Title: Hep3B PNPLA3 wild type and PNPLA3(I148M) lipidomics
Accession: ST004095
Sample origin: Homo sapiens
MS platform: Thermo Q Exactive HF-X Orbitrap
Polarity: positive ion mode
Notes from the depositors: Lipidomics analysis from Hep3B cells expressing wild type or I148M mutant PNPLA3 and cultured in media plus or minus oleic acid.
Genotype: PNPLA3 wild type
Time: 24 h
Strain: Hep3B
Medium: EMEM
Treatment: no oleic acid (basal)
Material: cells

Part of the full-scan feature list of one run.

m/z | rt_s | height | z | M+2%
807.9308 | 945 | 8.9e5 | - | -
821.5299 | 945 | 7.7e5 | - | -
916.6783 | 946 | 2.7e6 | 1 | -
903.6534 | 946 | 1.4e6 | 1 | -
819.6934 | 946 | 1.1e6 | 1 | -
853.6447 | 946 | 9.6e5 | - | -
836.1690 | 946 | 8.3e5 | - | -
203.4172 | 946 | 7.1e5 | - | -
1242.0044 | 946 | 5.4e5 | 2 | -
814.1034 | 946 | 5.3e5 | 1 | -
939.8475 | 947 | 1.7e6 | 1 | 21
796.5836 | 947 | 1.3e6 | 1 | -
1444.2033 | 947 | 9.5e5 | 1 | 31
826.6777 | 947 | 9.5e5 | - | -
634.5858 | 947 | 6.5e5 | - | -
1587.2801 | 947 | 6.3e5 | 1 | -
814.5697 | 947 | 5.3e5 | - | -
749.6243 | 947 | 2.2e6 | 1 | -
633.5802 | 947 | 9.7e5 | - | -
971.6408 | 947 | 9.1e5 | 1 | -
626.5719 | 948 | 9.5e5 | - | -
1139.8131 | 948 | 8.6e5 | 1 | -
1372.9021 | 948 | 7.4e5 | - | -
214.4250 | 948 | 7.2e5 | - | -
659.5978 | 948 | 6.0e5 | - | -
313.2736 | 948 | 5.5e5 | - | -
848.6157 | 949 | 6.5e6 | 1 | -
1355.8782 | 949 | 2.5e6 | 1 | 36
668.5921 | 949 | 2.2e6 | - | -
820.5125 | 949 | 1.8e6 | - | -
631.5272 | 949 | 1.3e6 | - | -
1455.2569 | 949 | 6.7e5 | 1 | -
1122.7873 | 950 | 4.7e6 | 1 | 25
664.6352 | 950 | 2.5e6 | - | -
664.5877 | 950 | 2.4e6 | - | -
669.5434 | 950 | 1.9e6 | 1 | -
658.5521 | 950 | 1.4e6 | 1 | -
652.5877 | 950 | 1.3e6 | - | -
1262.1712 | 950 | 1.0e6 | 1 | -
657.5435 | 950 | 9.6e5 | - | -
691.6075 | 950 | 9.3e5 | - | -
833.1598 | 950 | 7.4e5 | - | -
1144.7694 | 950 | 6.1e5 | 1 | -
584.5760 | 950 | 5.8e5 | - | -
806.6483 | 951 | 5.5e6 | 1 | 14
766.6553 | 951 | 5.2e6 | 1 | 14
748.5842 | 951 | 2.1e6 | 1 | 17
872.6418 | 951 | 1.3e6 | 1 | -
690.6035 | 951 | 1.3e6 | - | -
628.4994 | 951 | 1.0e6 | - | -
605.5121 | 951 | 7.7e5 | - | -
685.5165 | 951 | 6.8e5 | - | -
600.5562 | 951 | 6.5e5 | - | -
695.5587 | 952 | 6.0e5 | 1 | -
1154.8150 | 952 | 5.4e5 | - | -
1178.8143 | 954 | 6.2e5 | 1 | -
716.6189 | 955 | 7.1e5 | - | -
658.5101 | 955 | 1.6e6 | - | -
839.6334 | 956 | 1.4e6 | - | -
794.1724 | 956 | 5.5e5 | - | -
814.6204 | 957 | 9.2e5 | - | -
214.4274 | 957 | 5.6e5 | - | -
864.6464 | 958 | 1.5e6 | - | -
876.6466 | 958 | 1.2e6 | 1 | 43
819.6550 | 958 | 1.2e6 | 1 | -
824.6526 | 959 | 4.4e6 | 1 | -
844.6698 | 959 | 2.7e6 | - | -
921.6423 | 959 | 6.4e5 | 1 | -
781.2438 | 959 | 5.8e5 | - | -
838.6299 | 960 | 2.6e6 | - | -
920.6377 | 962 | 1.2e6 | - | -
865.6498 | 963 | 8.6e5 | - | -
787.7541 | 963 | 8.2e5 | - | -
850.6691 | 963 | 3.2e6 | 1 | -
839.7005 | 963 | 2.8e6 | 1 | 17
890.6633 | 963 | 1.2e6 | 1 | -
845.6722 | 963 | 6.4e5 | - | -
593.5979 | 964 | 3.7e6 | 1 | 9
1356.9096 | 965 | 5.3e6 | 1 | 29
1361.8642 | 965 | 2.9e6 | 1 | 35
672.5682 | 965 | 9.8e5 | 1 | -
787.7375 | 965 | 7.4e5 | - | -
670.6083 | 965 | 6.4e5 | 1 | -
892.6790 | 966 | 5.7e6 | 1 | 18
678.6508 | 966 | 2.0e6 | 1 | -
847.6286 | 966 | 1.7e6 | - | -
648.6281 | 966 | 1.3e6 | 1 | -
615.5806 | 966 | 9.0e5 | - | -
918.6924 | 966 | 7.4e5 | 1 | -
646.6122 | 967 | 9.6e5 | - | -
664.6224 | 967 | 8.7e5 | - | -
794.6051 | 967 | 8.2e5 | 1 | -
810.6830 | 968 | 4.1e6 | 1 | 18
832.6640 | 968 | 2.3e6 | 1 | 26
792.6729 | 968 | 1.3e6 | - | -
793.6745 | 968 | 1.2e6 | 1 | -
630.6181 | 968 | 7.7e5 | 1 | -
716.6216 | 968 | 6.2e5 | - | -
1174.7800 | 969 | 9.5e5 | 1 | 22
717.6129 | 969 | 8.0e5 | - | -
598.5925 | 969 | 5.5e5 | - | -
690.6032 | 970 | 1.1e6 | 1 | 23
695.5586 | 970 | 9.6e5 | 1 | -
1162.8179 | 970 | 5.4e5 | 1 | -
652.6244 | 972 | 5.4e5 | - | -
669.5430 | 972 | 1.6e6 | 1 | -
664.5876 | 972 | 1.1e6 | - | -
685.5172 | 973 | 7.0e5 | 1 | -
771.6104 | 974 | 1.1e6 | - | -
816.6970 | 977 | 4.6e6 | 1 | -
590.5870 | 977 | 2.0e6 | 1 | -
682.6114 | 977 | 1.7e6 | - | -
660.6292 | 977 | 1.5e6 | 1 | -
766.6557 | 977 | 1.4e6 | 1 | 20
642.6193 | 977 | 1.1e6 | 1 | -
1028.9174 | 977 | 9.9e5 | 1 | -
824.6974 | 977 | 7.2e5 | 1 | -
745.5981 | 977 | 6.3e5 | - | -
980.2783 | 978 | 6.8e6 | 1 | 84
608.5977 | 978 | 2.1e6 | 1 | 11
630.5796 | 978 | 2.0e6 | 1 | 10
1008.2900 | 978 | 9.7e5 | 1 | 55
740.6395 | 978 | 8.0e5 | 1 | -
508.5453 | 979 | 1.3e6 | 1 | -
1007.2892 | 979 | 9.3e5 | - | -
991.7487 | 980 | 9.2e5 | 1 | -
716.6211 | 981 | 7.0e5 | - | -
990.7450 | 982 | 1.4e6 | - | -
961.8312 | 982 | 5.4e5 | 1 | -
939.8488 | 983 | 3.6e6 | 1 | 26
866.6632 | 983 | 1.7e6 | 1 | -
956.8751 | 983 | 8.2e5 | 1 | -
1268.0964 | 984 | 3.5e6 | 1 | 40
661.5170 | 984 | 3.5e6 | 1 | 13
852.6435 | 984 | 1.2e6 | 1 | 19
1153.8302 | 985 | 4.9e6 | 1 | 26
367.3207 | 985 | 4.2e6 | 1 | -
1294.1123 | 985 | 2.8e6 | 1 | 40
846.6238 | 985 | 2.7e6 | - | -
868.6788 | 985 | 2.6e6 | 1 | -
1177.8312 | 985 | 6.5e5 | 1 | -
919.8801 | 985 | 6.1e5 | 1 | -
813.7749 | 985 | 5.9e5 | - | -
1158.7852 | 986 | 3.7e6 | 1 | 27
687.5331 | 986 | 3.0e6 | 1 | -
832.6220 | 986 | 2.4e6 | 1 | 20
631.5656 | 986 | 2.2e6 | 1 | 13
632.6339 | 986 | 1.8e6 | 1 | -
1118.7921 | 986 | 1.6e6 | 1 | 29
862.6313 | 986 | 1.1e6 | 1 | -
1320.1261 | 986 | 9.9e5 | 1 | 35
896.6377 | 986 | 6.2e5 | - | -
670.6082 | 987 | 1.2e6 | 1 | -
703.6544 | 987 | 5.9e5 | - | -
648.6289 | 988 | 2.5e6 | 1 | -
780.6716 | 988 | 2.5e6 | 1 | 12
630.6187 | 988 | 2.4e6 | 1 | -
820.6630 | 988 | 2.0e6 | 1 | 15
341.3051 | 989 | 6.4e6 | 1 | -
1216.0658 | 989 | 4.6e6 | 1 | 37
579.5348 | 989 | 4.2e6 | 1 | 10
313.2737 | 989 | 3.7e6 | 1 | -
635.5015 | 989 | 3.1e6 | 1 | 16
339.2894 | 989 | 2.9e6 | 1 | -
1211.1113 | 989 | 8.8e5 | 1 | -
1253.1335 | 989 | 7.6e5 | 1 | 38
1242.0817 | 990 | 4.6e6 | 1 | 43
605.5505 | 990 | 3.5e6 | 1 | 12
656.5955 | 990 | 3.2e6 | - | -
830.7088 | 990 | 1.5e6 | 1 | 15
684.6121 | 990 | 1.4e6 | - | -
678.6510 | 990 | 1.0e6 | - | -
965.8648 | 990 | 9.4e5 | 1 | -
352.2457 | 990 | 8.4e5 | 1 | -
1237.1259 | 990 | 7.9e5 | 1 | 50
854.7074 | 990 | 5.7e5 | - | -
1258.0567 | 990 | 5.4e5 | 1 | -
606.6189 | 992 | 6.4e5 | - | -
732.5903 | 993 | 6.2e5 | 1 | -
826.6314 | 995 | 1.3e6 | 1 | -
692.6182 | 996 | 6.0e5 | - | -
758.6062 | 997 | 1.6e6 | 1 | -
602.5846 | 997 | 8.8e5 | 1 | -
580.6028 | 998 | 4.4e6 | 1 | 9
986.8857 | 998 | 6.8e5 | - | -
684.6504 | 998 | 1.2e6 | - | -
686.5851 | 999 | 4.0e6 | 1 | 17
612.6080 | 999 | 2.7e6 | 1 | 20
1296.2514 | 999 | 2.3e6 | 1 | 41
676.6715 | 999 | 1.8e6 | 1 | -
830.6621 | 999 | 1.2e6 | 1 | 27
850.6301 | 999 | 1.0e6 | 1 | -
264.2685 | 999 | 9.1e5 | 1 | -
654.6399 | 999 | 6.2e5 | - | -
744.6981 | 999 | 5.3e5 | 1 | -
1318.2332 | 1000 | 6.1e6 | 1 | 42
974.7502 | 1000 | 2.1e6 | 1 | 26
654.6131 | 1000 | 1.8e6 | 1 | -
706.6816 | 1000 | 1.0e6 | 1 | -
1302.2435 | 1000 | 8.5e5 | 1 | 53
707.7027 | 1000 | 6.8e5 | 1 | -
856.6787 | 1002 | 1.2e6 | - | -
826.6685 | 1002 | 8.1e5 | - | -
808.6218 | 1003 | 2.7e6 | 1 | -
838.6315 | 1003 | 2.2e6 | 1 | 20
1025.9346 | 1003 | 5.3e5 | - | -
1011.9178 | 1004 | 2.5e6 | 1 | 32
989.8626 | 1004 | 2.0e6 | 1 | 22
1026.9505 | 1004 | 7.4e5 | - | -
947.9116 | 1005 | 4.2e6 | 1 | 19
829.6975 | 1005 | 2.3e6 | 1 | 23
823.6671 | 1005 | 2.1e6 | 1 | -
810.6824 | 1005 | 1.7e6 | 1 | -
730.6612 | 1007 | 1.1e6 | - | -
760.6210 | 1007 | 5.8e5 | 1 | -
838.7115 | 1008 | 8.2e5 | 1 | -
857.6821 | 1008 | 6.8e5 | 1 | -
628.5999 | 1009 | 2.7e6 | 1 | -
650.6568 | 1009 | 1.8e6 | 1 | -
666.6526 | 1010 | 4.7e6 | 1 | 9
660.5692 | 1010 | 1.6e6 | 1 | 19
1266.2022 | 1010 | 1.0e6 | 1 | 46
586.5921 | 1010 | 1.0e6 | 1 | -
634.6132 | 1010 | 7.3e5 | 1 | -
729.6604 | 1011 | 2.5e6 | - | -
656.6342 | 1011 | 9.6e5 | 1 | -
697.6617 | 1011 | 6.2e5 | 1 | -
674.6458 | 1012 | 1.2e6 | 1 | -
696.6263 | 1012 | 9.6e5 | 1 | -
714.6894 | 1012 | 7.2e5 | 1 | -
671.5591 | 1012 | 5.7e5 | 1 | -
723.6019 | 1013 | 4.4e6 | - | -
1102.8051 | 1013 | 5.5e5 | 1 | 28
1055.2983 | 1015 | 3.6e6 | 1 | 65
1054.2975 | 1015 | 3.3e6 | - | -
1081.3083 | 1015 | 5.5e5 | 1 | 80
828.6479 | 1017 | 4.7e6 | 1 | -
662.6450 | 1017 | 1.1e6 | - | -
636.6293 | 1017 | 7.7e5 | - | -
644.6329 | 1017 | 6.2e5 | - | -
800.6515 | 1018 | 1.0e6 | - | -
799.6380 | 1018 | 5.4e5 | - | -
773.6215 | 1019 | 6.2e5 | - | -
751.5640 | 1020 | 9.7e5 | 1 | -
698.6089 | 1020 | 6.7e5 | - | -
703.5678 | 1020 | 5.4e5 | 1 | -
1318.2334 | 1024 | 3.0e6 | 1 | 53
612.6083 | 1024 | 1.5e6 | 1 | 28
1296.2525 | 1024 | 7.3e5 | 1 | 54
706.6820 | 1024 | 6.8e5 | - | -
620.6351 | 1024 | 6.4e5 | 1 | -
262.2530 | 1024 | 5.8e5 | - | -
686.5855 | 1025 | 2.9e6 | 1 | 15
654.6383 | 1025 | 1.1e6 | 1 | -
944.7104 | 1025 | 7.4e5 | 1 | 32
802.6323 | 1026 | 6.5e6 | 1 | 14
876.6862 | 1026 | 1.5e6 | - | -
383.3309 | 1026 | 7.6e5 | - | -
701.5482 | 1029 | 6.6e5 | - | -
745.6568 | 1030 | 6.0e6 | - | -
877.6897 | 1030 | 8.4e5 | - | -
662.6450 | 1031 | 2.8e6 | 1 | 14
684.6279 | 1031 | 2.2e6 | - | -
727.5641 | 1031 | 1.2e6 | 1 | 22
722.6103 | 1031 | 5.3e5 | - | -
644.6345 | 1032 | 2.5e6 | 1 | -
624.6290 | 1032 | 1.1e6 | 1 | -
646.6486 | 1032 | 8.5e5 | 1 | -
706.6817 | 1032 | 6.4e5 | 1 | -
896.7083 | 1034 | 9.2e5 | - | -
776.6530 | 1036 | 2.2e6 | - | -
650.6427 | 1036 | 1.2e6 | 1 | -
794.6864 | 1036 | 6.5e5 | 1 | -
878.6613 | 1037 | 3.3e6 | 1 | 16
815.7905 | 1037 | 1.1e6 | - | -
815.7712 | 1037 | 1.0e6 | 1 | -
688.5205 | 1037 | 8.1e5 | - | -
768.6735 | 1037 | 6.6e5 | 1 | -
1026.9454 | 1038 | 1.1e6 | - | -
1025.9327 | 1038 | 1.0e6 | - | -
797.6903 | 1038 | 6.8e5 | - | -
984.9058 | 1039 | 5.0e6 | 1 | 27
1011.9174 | 1039 | 4.8e6 | 1 | 29
989.8617 | 1039 | 3.4e6 | 1 | 26
866.6593 | 1039 | 6.1e5 | - | -
947.9114 | 1039 | 5.4e6 | 1 | 23
872.7016 | 1039 | 1.5e6 | 1 | -
874.6566 | 1039 | 1.3e6 | 1 | -
701.5483 | 1039 | 1.2e6 | - | -
696.5933 | 1039 | 9.1e5 | 1 | -
816.6122 | 1039 | 5.5e5 | - | -
852.6846 | 1040 | 3.8e6 | 1 | 18
369.3515 | 1040 | 2.4e6 | 1 | -
920.7094 | 1040 | 1.9e6 | 1 | 21
802.6729 | 1040 | 1.6e6 | - | -
703.5674 | 1040 | 1.4e6 | 1 | 25
777.6567 | 1040 | 1.2e6 | 1 | -
698.6086 | 1040 | 1.0e6 | - | -
725.6120 | 1040 | 9.9e5 | 1 | -
668.6540 | 1040 | 7.5e5 | 1 | -
816.7940 | 1040 | 6.6e5 | - | -
293.2109 | 1040 | 5.4e5 | - | -
918.6934 | 1041 | 1.4e6 | 1 | -
620.6336 | 1042 | 3.9e6 | 1 | 12
642.6156 | 1042 | 7.8e5 | 1 | -
905.6709 | 1042 | 7.2e5 | - | -
822.5537 | 1042 | 6.5e5 | - | -
803.6740 | 1043 | 8.1e5 | - | -
808.9316 | 1043 | 6.8e5 | - | -
680.6669 | 1044 | 2.8e6 | - | -
674.5833 | 1044 | 1.2e6 | 1 | -
878.7000 | 1044 | 7.1e5 | 1 | -
1129.3173 | 1045 | 2.1e6 | 1 | 60
828.6469 | 1045 | 2.0e6 | 1 | -
648.6288 | 1045 | 6.4e5 | - | -
624.6288 | 1045 | 5.4e5 | 1 | -
1128.3151 | 1046 | 1.7e6 | - | -
1283.1579 | 1047 | 7.2e6 | 1 | 38
1310.1685 | 1047 | 2.1e6 | 1 | 58
673.5742 | 1047 | 1.4e6 | - | -
1325.1958 | 1047 | 7.0e5 | 1 | -
1246.1623 | 1048 | 2.3e6 | 1 | 38
1288.1126 | 1048 | 1.9e6 | 1 | 35
694.6343 | 1048 | 1.1e6 | 1 | 14
600.6084 | 1048 | 7.9e5 | 1 | -
383.3307 | 1049 | 6.5e5 | - | -
826.7135 | 1051 | 1.0e6 | - | -
995.9109 | 1051 | 6.5e5 | 1 | -
818.6625 | 1052 | 1.8e6 | - | -
656.6317 | 1053 | 2.9e6 | 1 | -
678.6877 | 1053 | 1.8e6 | 1 | -
642.6032 | 1054 | 7.0e5 | 1 | -
647.5588 | 1055 | 1.5e6 | 1 | 10
662.6448 | 1055 | 1.6e6 | - | -
644.6346 | 1055 | 1.2e6 | 1 | -
823.6771 | 1055 | 1.2e6 | 1 | -
819.6666 | 1056 | 9.7e5 | - | -
894.6943 | 1057 | 2.2e6 | 1 | -
854.6602 | 1057 | 1.5e6 | 1 | -
786.6379 | 1058 | 6.3e5 | 1 | -
636.6296 | 1058 | 5.5e5 | - | -
822.6739 | 1059 | 2.1e6 | - | -
816.6508 | 1059 | 1.0e6 | 1 | -
676.6606 | 1060 | 3.1e6 | 1 | 12
698.6425 | 1060 | 2.6e6 | 1 | 13
658.6497 | 1060 | 2.2e6 | 1 | -
720.6976 | 1060 | 6.2e5 | 1 | -
630.6161 | 1061 | 2.1e6 | 1 | -
652.6734 | 1061 | 1.2e6 | 1 | -
660.6640 | 1061 | 8.1e5 | 1 | -
860.7350 | 1061 | 6.4e5 | 1 | -
865.6899 | 1061 | 5.8e5 | 1 | -
650.6441 | 1062 | 2.2e6 | 1 | -
632.6345 | 1062 | 1.6e6 | - | -
638.6474 | 1064 | 6.0e5 | 1 | -
1030.8053 | 1066 | 9.7e5 | 1 | 24
577.5187 | 1067 | 5.4e5 | 1 | -
648.6664 | 1068 | 5.2e5 | - | -
724.6052 | 1068 | 2.3e6 | - | -
1056.8205 | 1068 | 1.0e6 | 1 | -
217.1047 | 1068 | 8.8e5 | - | -
1322.2645 | 1071 | 5.2e6 | 1 | 47
1300.2825 | 1071 | 3.1e6 | 1 | 53
656.6298 | 1071 | 2.9e6 | 1 | 10
678.6872 | 1071 | 2.0e6 | 1 | 14
383.3308 | 1071 | 1.5e6 | - | -
856.6774 | 1071 | 1.5e6 | 1 | -
1306.2741 | 1071 | 1.1e6 | 1 | 50
1202.3346 | 1071 | 1.1e6 | 1 | 106
1284.2869 | 1071 | 8.6e5 | 1 | -
858.6935 | 1071 | 8.3e5 | 1 | -
709.7189 | 1071 | 8.3e5 | 1 | -
696.5928 | 1071 | 8.0e5 | 1 | -
214.4246 | 1071 | 5.9e5 | - | -
884.7103 | 1071 | 5.8e5 | 1 | -
688.6009 | 1072 | 4.0e6 | 1 | 16
614.6237 | 1072 | 3.6e6 | 1 | 13
264.2685 | 1072 | 1.4e6 | - | -
708.6978 | 1072 | 1.0e6 | - | -
829.7169 | 1073 | 4.0e6 | 1 | -
840.7294 | 1073 | 9.3e5 | - | -
854.6591 | 1073 | 6.2e5 | 1 | -
735.5695 | 1076 | 1.4e6 | 1 | 22
838.6907 | 1078 | 8.5e5 | 1 | -
831.7221 | 1078 | 6.5e5 | - | -
743.6380 | 1078 | 5.3e5 | 1 | -
721.5802 | 1078 | 8.4e5 | 1 | -
648.6671 | 1079 | 5.3e5 | - | -
888.7654 | 1080 | 6.2e5 | 1 | -
676.6609 | 1083 | 1.1e6 | 1 | -
698.6429 | 1083 | 8.2e5 | 1 | -
658.6498 | 1083 | 7.1e5 | 1 | -
852.6451 | 1083 | 7.0e5 | 1 | -
664.6626 | 1085 | 1.4e6 | - | -
271.1516 | 1085 | 1.3e6 | - | -
995.9120 | 1085 | 1.2e6 | 1 | 30
646.6510 | 1085 | 1.1e6 | 1 | -
1412.9595 | 1086 | 5.2e5 | 1 | -
760.6917 | 1087 | 9.0e5 | - | -
1362.9449 | 1088 | 2.0e6 | 1 | 31
